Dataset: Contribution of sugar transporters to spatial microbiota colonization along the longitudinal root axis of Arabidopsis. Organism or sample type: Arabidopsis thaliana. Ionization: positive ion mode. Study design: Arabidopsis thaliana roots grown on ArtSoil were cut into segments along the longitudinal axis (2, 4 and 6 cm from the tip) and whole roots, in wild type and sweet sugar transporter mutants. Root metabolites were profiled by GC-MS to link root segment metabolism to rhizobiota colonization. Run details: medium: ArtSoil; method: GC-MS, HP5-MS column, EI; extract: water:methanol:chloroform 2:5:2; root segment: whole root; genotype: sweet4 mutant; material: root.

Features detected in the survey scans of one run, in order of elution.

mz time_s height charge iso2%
174.0 814 3.3e3 - -
85.0 814 3.1e3 - -
91.0 814 3.0e3 - -
167.0 814 2.7e3 - -
214.0 814 2.6e3 - -
185.0 814 1.9e3 - -
239.0 814 1.6e3 - -
82.0 814 1.5e3 - -
249.0 814 1.3e3 1 -
176.0 814 1.3e3 - -
231.1 814 5.8e3 - -
221.1 814 5.6e3 - -
291.1 814 5.1e3 - -
105.0 814 4.7e3 - -
119.0 814 3.3e3 - -
141.0 814 3.1e3 - -
99.0 814 3.0e3 - -
135.9 814 1.3e3 - -
68.0 814 1.3e3 - -
113.0 814 6.4e3 - -
150.0 814 4.7e3 - -
345.1 814 3.7e3 - -
215.0 814 2.6e3 - -
151.0 814 2.4e3 - -
175.0 814 1.9e3 - -
223.0 814 1.8e3 - -
137.0 814 1.3e3 - -
65.0 814 1.2e3 - -
163.0 814 3.6e3 - -
319.1 814 2.9e3 - -
255.1 814 2.5e3 - -
177.0 814 2.2e3 - -
271.1 814 2.1e3 - -
169.0 814 7.3e3 - -
143.0 814 6.7e3 - -
306.1 814 6.5e3 - -
318.1 814 3.6e3 - -
307.1 814 3.3e3 - -
317.1 814 3.1e3 - -
81.0 814 2.2e3 - -
